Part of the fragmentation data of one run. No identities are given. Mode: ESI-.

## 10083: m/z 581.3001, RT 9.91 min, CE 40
581.3002: 100; 535.5312: 31; 377.1958: 9; 309.2095: 37; 308.9198: 22; 300.9825: 48; 281.7984: 9; 248.9627: 13; 241.2194: 21; 240.9324: 34; 180.9739: 15; 112.9844: 90; 104.9529: 60; 80.9647: 24; 74.8913: 9; 71.0008: 9; 53.0452: 9

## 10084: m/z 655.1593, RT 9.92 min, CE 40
341.9496: 42; 301.0351: 46; 300.9781: 100; 151.0221: 43; 99.9524: 39; 80.9346: 46

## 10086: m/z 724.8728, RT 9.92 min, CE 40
709.7988: 20; 520.0712: 14; 320.9281: 13; 316.9494: 22; 300.9898: 100; 274.7661: 13; 252.0833: 15; 248.9619: 21; 177.1382: 13; 159.1558: 12; 112.9849: 56; 112.9781: 11; 72.9904: 11

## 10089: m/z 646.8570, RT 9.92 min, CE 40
301.0118: 100; 300.9680: 69; 179.1169: 29; 161.9851: 23; 133.0469: 24; 109.0717: 25; 78.9894: 30

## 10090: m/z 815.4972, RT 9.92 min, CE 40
763.7026: 23; 719.8246: 26; 711.1706: 37; 711.0579: 25; 301.0161: 45; 300.9749: 100; 214.8036: 23; 80.9643: 43; 67.9718: 23

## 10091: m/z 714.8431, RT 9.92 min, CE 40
711.3929: 2; 458.2729: 3; 300.9823: 7; 279.2336: 16; 255.2329: 100; 255.2049: 4; 152.9950: 32; 96.9696: 3; 78.9578: 30

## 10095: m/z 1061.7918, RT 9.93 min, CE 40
943.8604: 28; 771.3588: 20; 710.8300: 22; 524.8159: 19; 301.0558: 20; 300.9936: 100; 300.9412: 20; 279.2349: 46; 104.8560: 20

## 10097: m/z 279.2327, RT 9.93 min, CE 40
279.2329: 100; 279.2004: 4; 279.1839: 3; 279.1633: 1; 279.1458: 1

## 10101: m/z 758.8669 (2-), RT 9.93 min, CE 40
710.5157: 65; 672.2097: 23; 301.0118: 100; 300.9689: 84; 279.2327: 44; 271.2279: 24; 255.2349: 42; 179.6452: 21

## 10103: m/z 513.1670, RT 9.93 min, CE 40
377.1966: 7; 309.2040: 38; 308.9207: 16; 301.0208: 14; 300.9793: 40; 241.2172: 38; 240.9288: 36; 180.9741: 15; 112.9845: 100; 104.9526: 50

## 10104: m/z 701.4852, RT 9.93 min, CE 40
300.9823: 100; 279.0839: 20; 255.2375: 22; 93.0523: 18

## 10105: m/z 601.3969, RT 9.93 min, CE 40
400.2368: 12; 300.9861: 100; 144.9529: 10; 103.1072: 9

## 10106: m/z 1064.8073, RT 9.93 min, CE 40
938.7217: 34; 865.3603: 38; 711.9823: 29; 519.3386: 33; 356.2119: 29; 301.0746: 32; 301.0130: 100; 300.9595: 58

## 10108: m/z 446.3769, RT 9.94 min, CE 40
446.3731: 100; 409.2092: 3; 310.9332: 6; 301.0028: 6; 300.9679: 4; 242.9433: 39; 174.9553: 95; 163.0759: 39; 146.9602: 41; 56.9602: 2

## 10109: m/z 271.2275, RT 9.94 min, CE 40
271.2279: 100; 250.9965: 7; 231.0103: 4; 225.2222: 37; 211.0024: 4; 204.9910: 5; 202.9949: 5

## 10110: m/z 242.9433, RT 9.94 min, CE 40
174.9554: 100; 160.9757: 3; 146.9603: 69; 118.9652: 14

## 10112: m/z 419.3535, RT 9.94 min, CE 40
419.3541: 100; 417.3389: 3; 398.9951: 1; 300.9947: 6; 239.2446: 1

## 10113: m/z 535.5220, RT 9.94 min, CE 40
535.5207: 100; 527.1634: 3; 505.0206: 3; 301.0021: 13; 297.2908: 61; 268.2645: 3; 254.2489: 7; 213.9389: 51; 74.9922: 3

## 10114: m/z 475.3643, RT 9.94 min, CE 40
395.0034: 41; 300.9877: 100; 108.0258: 34; 104.9696: 32; 104.9532: 39; 81.0697: 31; 58.0819: 31

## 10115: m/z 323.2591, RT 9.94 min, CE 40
323.2590: 100; 303.1853: 17; 302.9894: 15; 301.0052: 30; 282.9911: 7; 279.2690: 97; 277.2556: 15; 273.1484: 7; 255.2367: 25; 198.9994: 13; 178.9928: 8; 126.0224: 8; 96.8829: 6; 69.0337: 9

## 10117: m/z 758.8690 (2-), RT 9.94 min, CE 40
1488.3560: 26; 709.3846: 25; 517.9283: 23; 480.2678: 29; 448.7954: 21; 300.9917: 100; 295.2283: 27; 279.2315: 41; 267.3043: 22; 255.2338: 29; 221.6429: 33; 221.6207: 53; 221.5971: 24; 134.1700: 22; 110.6646: 27

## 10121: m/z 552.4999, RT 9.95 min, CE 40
552.5003: 100; 484.2777: 5; 416.2122: 4; 348.2241: 27; 347.2213: 3; 301.0123: 2; 300.9726: 3; 298.2761: 2; 296.2625: 2; 280.2363: 21; 279.2343: 6; 278.2514: 2; 271.2275: 3; 256.2369: 2; 255.2327: 2; 253.2177: 5; 237.2225: 2; 225.2225: 18; 180.9727: 4; 113.9880: 5; 112.9845: 46; 55.0009: 1

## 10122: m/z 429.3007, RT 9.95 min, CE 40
429.2992: 100; 385.3113: 60; 370.2926: 9; 369.2839: 4; 367.3052: 7; 357.2847: 4; 301.0016: 9; 300.9640: 4; 277.2574: 8; 275.2404: 3; 259.2081: 4; 225.0006: 4; 214.2556: 3; 157.0107: 13; 144.8879: 3; 115.9207: 3; 112.9852: 4; 109.0648: 22; 107.0492: 14; 89.0232: 15; 87.1005: 3; 81.9316: 3

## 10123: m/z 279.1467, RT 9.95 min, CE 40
216.1303: 100

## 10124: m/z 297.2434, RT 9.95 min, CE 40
297.2434: 100; 281.0191: 8; 276.9946: 9; 264.9851: 20; 256.9868: 8; 256.9602: 3; 253.2536: 46; 251.2408: 8; 228.9921: 8; 228.9677: 3; 183.0114: 3; 160.9751: 12; 149.0087: 43; 132.9810: 6; 102.9561: 5; 92.9272: 4; 74.9901: 2

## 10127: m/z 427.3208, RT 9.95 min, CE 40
427.3213: 100; 355.3034: 6; 300.9975: 4; 290.9512: 9; 245.3040: 3; 222.9606: 24; 180.9729: 3; 154.9733: 13; 131.1418: 3; 125.0609: 11; 112.9846: 34; 98.9556: 4; 86.9860: 7; 83.0498: 11; 54.0284: 2

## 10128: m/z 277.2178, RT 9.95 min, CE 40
277.2208: 100; 256.9838: 8; 236.9986: 4; 233.1922: 10; 228.9906: 5; 217.1210: 9; 216.9922: 7; 192.9907: 10; 188.9975: 6; 154.8566: 4; 147.0811: 5; 146.0812: 42; 116.9757: 4; 71.0493: 6

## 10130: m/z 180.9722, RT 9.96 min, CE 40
149.0087: 4; 112.9845: 100

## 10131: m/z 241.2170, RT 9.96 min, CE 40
241.2172: 100; 225.0252: 6; 221.0068: 1; 220.9868: 1; 208.9942: 1; 200.9984: 1; 157.0091: 1; 154.9936: 2; 110.9748: 2; 104.9529: 4

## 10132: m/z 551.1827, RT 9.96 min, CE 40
483.2811: 3; 483.2044: 2; 415.2057: 8; 347.2202: 71; 347.1755: 3; 301.0013: 5; 279.2328: 47; 279.2007: 2; 255.2366: 4; 248.9607: 6; 180.9722: 11; 112.9845: 100

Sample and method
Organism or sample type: Triticum aestivum
MS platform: Thermo Q Exactive HF-X Orbitrap
Study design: Two high-quality wheat cultivars with different processing quality were compared by untargeted metabolomics of mature grains. The design compares cultivar ZM7698 with ZM22 (the control), with six replicates each, in positive and negative ionisation modes.
Extract: 80% methanol
Material: grain
Method: negative polarity, C18
Strain: Zhengmai 7698
Sample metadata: chromatography: Reversed phase; Thermo Hypersil GOLD C18 (100 x 2.1mm, 1.9um)
Study: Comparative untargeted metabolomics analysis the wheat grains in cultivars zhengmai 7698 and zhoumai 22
